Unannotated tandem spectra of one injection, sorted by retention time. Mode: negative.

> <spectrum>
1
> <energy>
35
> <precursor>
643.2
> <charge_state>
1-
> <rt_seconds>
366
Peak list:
pk 303.0 10
pk 321.0 8
pk 479.0 14
pk 497.0 10
pk 539.0 24
pk 540.0 5
pk 625.0 100
pk 626.0 22

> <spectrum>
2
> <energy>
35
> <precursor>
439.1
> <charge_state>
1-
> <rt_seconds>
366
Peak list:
pk 191.1 5
pk 218.9 12
pk 259.0 100
pk 276.9 18
pk 318.1 5
pk 341.0 50
pk 342.1 19
pk 402.0 3
pk 420.9 24
pk 422.2 4

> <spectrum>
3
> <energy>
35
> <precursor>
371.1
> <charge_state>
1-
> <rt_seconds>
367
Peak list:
pk 191.0 100

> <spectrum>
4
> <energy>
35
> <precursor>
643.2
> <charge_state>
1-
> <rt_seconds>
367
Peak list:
pk 303.0 11
pk 320.9 5
pk 479.0 15
pk 497.1 12
pk 539.0 24
pk 540.1 6
pk 624.9 100
pk 626.0 28

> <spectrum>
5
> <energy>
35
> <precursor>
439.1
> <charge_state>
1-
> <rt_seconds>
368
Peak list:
pk 190.9 9
pk 218.9 8
pk 257.9 6
pk 259.0 100
pk 276.9 24
pk 318.0 8
pk 341.0 56
pk 342.0 12
pk 420.8 28
pk 422.0 13

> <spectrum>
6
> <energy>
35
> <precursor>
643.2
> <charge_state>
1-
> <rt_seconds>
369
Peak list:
pk 303.0 9
pk 320.9 6
pk 479.0 14
pk 480.1 3
pk 497.1 9
pk 539.1 22
pk 540.0 5
pk 624.9 100
pk 626.0 23

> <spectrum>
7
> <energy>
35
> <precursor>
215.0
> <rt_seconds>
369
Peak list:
pk 143.0 3
pk 160.9 4
pk 178.9 100
pk 180.0 6

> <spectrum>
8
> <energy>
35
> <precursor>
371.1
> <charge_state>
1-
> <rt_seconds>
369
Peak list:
pk 190.9 100

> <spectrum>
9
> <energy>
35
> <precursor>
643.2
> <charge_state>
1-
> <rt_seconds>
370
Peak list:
pk 303.0 10
pk 320.9 8
pk 479.0 15
pk 480.1 4
pk 497.0 12
pk 539.1 20
pk 625.0 100
pk 626.0 23

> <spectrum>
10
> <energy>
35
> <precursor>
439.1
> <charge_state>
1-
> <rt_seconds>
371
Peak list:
pk 191.0 11
pk 259.0 100
pk 276.9 17
pk 281.0 18
pk 318.0 39
pk 320.2 12
pk 341.1 48
pk 353.0 11
pk 421.0 32
pk 422.0 17

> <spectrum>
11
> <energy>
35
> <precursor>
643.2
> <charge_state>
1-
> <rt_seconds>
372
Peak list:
pk 303.1 9
pk 320.9 7
pk 479.0 13
pk 497.0 9
pk 539.0 21
pk 540.1 4
pk 624.9 100
pk 626.0 20

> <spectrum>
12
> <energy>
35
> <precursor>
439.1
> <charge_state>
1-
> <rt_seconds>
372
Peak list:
pk 191.1 16
pk 218.9 20
pk 259.0 100
pk 276.9 31
pk 281.1 19
pk 318.0 43
pk 337.0 21
pk 341.1 24
pk 420.4 22
pk 421.1 40

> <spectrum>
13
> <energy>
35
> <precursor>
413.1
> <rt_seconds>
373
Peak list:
pk 191.1 32
pk 232.1 8
pk 232.8 57
pk 254.9 100
pk 314.9 36
pk 337.0 10
pk 365.7 7
pk 366.9 13
pk 369.9 7
pk 394.6 33

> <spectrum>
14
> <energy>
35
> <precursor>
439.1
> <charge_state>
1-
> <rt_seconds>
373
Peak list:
pk 218.9 21
pk 257.9 22
pk 259.0 100
pk 276.9 19
pk 281.0 30
pk 318.0 33
pk 337.0 51
pk 339.8 21
pk 341.1 55
pk 421.0 58

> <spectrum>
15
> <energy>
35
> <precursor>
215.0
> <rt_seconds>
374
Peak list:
pk 142.9 4
pk 160.9 7
pk 178.9 100
pk 180.0 7

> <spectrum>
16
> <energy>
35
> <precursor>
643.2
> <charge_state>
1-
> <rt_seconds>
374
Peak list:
pk 302.9 10
pk 321.0 7
pk 479.0 16
pk 480.0 3
pk 497.0 9
pk 539.0 23
pk 540.1 4
pk 624.9 100
pk 626.0 16

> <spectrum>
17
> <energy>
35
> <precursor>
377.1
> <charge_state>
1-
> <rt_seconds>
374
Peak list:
pk 215.0 11
pk 218.9 12
pk 272.1 4
pk 287.9 4
pk 306.0 60
pk 341.0 100
pk 342.0 15
pk 360.1 3

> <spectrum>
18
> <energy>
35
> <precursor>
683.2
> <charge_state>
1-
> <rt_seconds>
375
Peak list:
pk 246.9 12
pk 254.1 8
pk 272.0 11
pk 306.0 71
pk 376.0 48
pk 410.1 40
pk 554.0 100
pk 555.1 18
pk 649.1 8
pk 664.9 23

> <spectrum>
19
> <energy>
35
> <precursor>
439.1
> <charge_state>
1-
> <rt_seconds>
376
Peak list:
pk 218.8 14
pk 257.9 32
pk 258.9 100
pk 276.9 12
pk 281.0 13
pk 337.0 51
pk 341.0 39
pk 392.9 14
pk 419.8 16
pk 421.0 44

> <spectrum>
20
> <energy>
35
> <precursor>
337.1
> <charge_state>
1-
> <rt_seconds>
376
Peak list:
pk 156.9 11
pk 277.0 100
pk 278.1 12

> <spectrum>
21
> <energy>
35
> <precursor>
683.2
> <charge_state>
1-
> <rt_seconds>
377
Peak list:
pk 247.0 16
pk 272.0 12
pk 306.0 64
pk 375.9 41
pk 409.9 49
pk 520.2 9
pk 554.0 100
pk 555.0 16
pk 664.4 10
pk 665.0 30

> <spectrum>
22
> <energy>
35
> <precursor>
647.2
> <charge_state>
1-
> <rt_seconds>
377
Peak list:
pk 439.0 11
pk 471.1 100
pk 472.1 15
pk 481.1 10
pk 499.0 25
pk 571.2 20
pk 587.0 19
pk 605.1 22
pk 629.1 66
pk 630.1 12

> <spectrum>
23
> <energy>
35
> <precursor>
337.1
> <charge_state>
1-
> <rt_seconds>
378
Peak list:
pk 156.9 8
pk 175.0 5
pk 276.9 100
pk 278.0 12

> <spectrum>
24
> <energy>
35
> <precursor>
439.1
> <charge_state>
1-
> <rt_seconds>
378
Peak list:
pk 218.9 16
pk 257.9 22
pk 259.0 100
pk 276.9 19
pk 281.1 17
pk 337.0 23
pk 341.1 31
pk 403.0 11
pk 420.9 51
pk 421.9 11

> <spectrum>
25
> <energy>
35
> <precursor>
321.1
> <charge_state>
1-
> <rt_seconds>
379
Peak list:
pk 175.0 25
pk 210.9 22
pk 279.1 4
pk 302.9 100
pk 304.0 6

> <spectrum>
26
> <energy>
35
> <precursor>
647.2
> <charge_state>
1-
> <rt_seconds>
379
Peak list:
pk 322.1 12
pk 323.0 23
pk 471.1 100
pk 472.1 18
pk 499.0 25
pk 571.0 19
pk 587.2 19
pk 605.1 19
pk 629.0 61
pk 630.1 15

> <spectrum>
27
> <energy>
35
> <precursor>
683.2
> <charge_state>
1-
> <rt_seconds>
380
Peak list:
pk 306.0 50
pk 322.0 20
pk 375.9 42
pk 410.1 36
pk 554.0 71
pk 576.9 100
pk 577.9 27
pk 578.9 18
pk 662.9 45
pk 665.0 38

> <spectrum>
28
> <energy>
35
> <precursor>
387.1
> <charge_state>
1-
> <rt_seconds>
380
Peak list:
pk 341.0 100
pk 342.0 5

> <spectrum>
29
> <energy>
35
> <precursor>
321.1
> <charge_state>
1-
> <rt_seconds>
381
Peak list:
pk 175.0 27
pk 211.0 10
pk 302.9 100
pk 304.0 7

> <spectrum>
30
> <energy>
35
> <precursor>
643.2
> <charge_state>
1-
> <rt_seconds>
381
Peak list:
pk 302.9 28
pk 320.9 100

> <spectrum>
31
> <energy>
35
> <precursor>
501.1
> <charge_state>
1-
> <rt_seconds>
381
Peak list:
pk 303.0 7
pk 320.9 100
pk 322.0 6

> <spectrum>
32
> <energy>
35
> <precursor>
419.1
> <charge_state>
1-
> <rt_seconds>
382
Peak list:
pk 303.0 12
pk 320.9 100
pk 322.0 4

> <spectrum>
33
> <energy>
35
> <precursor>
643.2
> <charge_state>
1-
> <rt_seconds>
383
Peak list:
pk 303.0 29
pk 320.9 100

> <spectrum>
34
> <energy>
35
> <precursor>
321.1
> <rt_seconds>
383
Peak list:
pk 174.9 28
pk 210.9 5
pk 302.9 100
pk 304.0 5

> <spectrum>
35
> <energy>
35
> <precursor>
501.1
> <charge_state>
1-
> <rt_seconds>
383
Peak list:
pk 302.9 7
pk 320.9 100
pk 321.9 3

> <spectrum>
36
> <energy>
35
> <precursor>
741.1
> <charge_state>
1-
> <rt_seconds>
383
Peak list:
pk 292.9 36
pk 393.0 36
pk 396.9 100
pk 418.8 84
pk 476.9 30
pk 478.8 30
pk 494.9 47
pk 580.6 31
pk 634.9 43
pk 642.9 51

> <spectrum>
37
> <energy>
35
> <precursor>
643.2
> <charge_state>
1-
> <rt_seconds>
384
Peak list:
pk 303.1 25
pk 320.9 100

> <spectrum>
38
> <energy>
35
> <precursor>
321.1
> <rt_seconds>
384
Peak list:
pk 175.1 25
pk 302.9 100
pk 303.9 7

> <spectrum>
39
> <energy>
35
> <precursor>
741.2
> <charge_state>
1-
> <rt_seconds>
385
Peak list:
pk 393.1 26
pk 397.0 100
pk 418.9 60
pk 478.3 25
pk 494.9 33
pk 496.4 32
pk 634.8 42
pk 635.8 28
pk 642.7 34
pk 720.8 39

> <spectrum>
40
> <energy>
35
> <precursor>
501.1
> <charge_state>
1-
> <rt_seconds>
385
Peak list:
pk 303.1 6
pk 320.9 100

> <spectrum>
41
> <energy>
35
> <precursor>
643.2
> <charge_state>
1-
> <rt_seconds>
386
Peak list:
pk 302.9 25
pk 321.1 100

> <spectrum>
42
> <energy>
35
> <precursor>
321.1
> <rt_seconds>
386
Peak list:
pk 175.0 27
pk 302.9 100
pk 304.0 5

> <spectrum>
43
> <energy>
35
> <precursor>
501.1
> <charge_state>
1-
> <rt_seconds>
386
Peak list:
pk 303.0 7
pk 320.9 100

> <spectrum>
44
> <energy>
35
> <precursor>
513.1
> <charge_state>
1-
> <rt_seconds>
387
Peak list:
pk 303.0 8
pk 320.9 83
pk 494.7 100

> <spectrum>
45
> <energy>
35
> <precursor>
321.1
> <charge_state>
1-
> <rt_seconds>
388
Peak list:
pk 174.9 28
pk 302.9 100
pk 304.1 9

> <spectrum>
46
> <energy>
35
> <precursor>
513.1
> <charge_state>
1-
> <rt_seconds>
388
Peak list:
pk 302.9 8
pk 321.0 87
pk 494.6 100

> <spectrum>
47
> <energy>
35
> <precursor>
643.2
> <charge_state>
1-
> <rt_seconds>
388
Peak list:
pk 302.9 30
pk 321.0 100
pk 625.0 10

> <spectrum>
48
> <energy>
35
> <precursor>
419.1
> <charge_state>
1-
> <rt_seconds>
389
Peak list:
pk 302.8 12
pk 320.9 100

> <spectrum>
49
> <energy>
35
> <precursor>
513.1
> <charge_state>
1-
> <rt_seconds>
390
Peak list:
pk 191.0 6
pk 302.9 4
pk 304.0 5
pk 306.0 100
pk 306.9 7
pk 320.8 36
pk 336.0 20
pk 378.9 5
pk 494.1 14
pk 494.8 38

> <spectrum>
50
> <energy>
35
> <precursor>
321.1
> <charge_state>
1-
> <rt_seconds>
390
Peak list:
pk 128.0 3
pk 175.0 25
pk 176.1 3
pk 211.0 11
pk 260.7 4
pk 301.9 16
pk 303.0 100
pk 304.0 5

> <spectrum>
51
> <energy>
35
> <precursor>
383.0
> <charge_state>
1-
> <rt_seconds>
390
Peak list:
pk 190.9 100

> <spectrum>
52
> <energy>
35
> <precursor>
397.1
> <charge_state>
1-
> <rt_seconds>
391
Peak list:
pk 190.9 100
pk 234.0 5
pk 250.1 8
pk 267.3 4
pk 270.0 5
pk 277.1 5
pk 306.1 6
pk 354.4 8
pk 378.0 8
pk 379.2 12

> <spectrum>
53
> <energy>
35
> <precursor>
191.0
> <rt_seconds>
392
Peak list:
pk 110.9 100
pk 111.9 5
pk 172.9 30

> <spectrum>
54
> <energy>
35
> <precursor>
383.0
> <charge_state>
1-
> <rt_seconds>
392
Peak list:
pk 191.0 100

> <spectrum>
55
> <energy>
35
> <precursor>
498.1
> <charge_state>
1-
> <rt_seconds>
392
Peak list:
pk 191.0 100
pk 254.0 9
pk 272.0 8
pk 306.0 9
pk 463.1 16
pk 464.2 4
pk 479.0 6

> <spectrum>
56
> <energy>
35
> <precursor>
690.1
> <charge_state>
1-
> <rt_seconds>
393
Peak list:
pk 322.9 31
pk 368.1 49
pk 381.5 43
pk 406.7 45
pk 496.9 43
pk 551.0 42
pk 575.1 44
pk 627.1 43
pk 628.1 72
pk 669.9 100

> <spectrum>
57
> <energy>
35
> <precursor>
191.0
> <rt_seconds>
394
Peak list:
pk 110.9 100
pk 112.0 5
pk 129.0 3
pk 172.9 25

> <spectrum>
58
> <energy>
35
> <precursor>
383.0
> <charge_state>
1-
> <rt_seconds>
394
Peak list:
pk 190.9 100

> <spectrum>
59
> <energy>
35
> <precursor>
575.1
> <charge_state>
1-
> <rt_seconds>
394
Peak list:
pk 191.1 19
pk 266.1 19
pk 426.7 14
pk 475.1 100
pk 476.3 17
pk 512.1 63
pk 530.1 36
pk 541.8 13
pk 555.2 21
pk 555.8 23

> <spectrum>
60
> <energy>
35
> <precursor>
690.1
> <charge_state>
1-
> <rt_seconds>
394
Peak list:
pk 419.8 51
pk 479.0 37
pk 495.6 60
pk 496.7 100
pk 497.7 92
pk 591.4 99
pk 613.2 66
pk 670.4 98
pk 671.1 70
pk 673.0 87

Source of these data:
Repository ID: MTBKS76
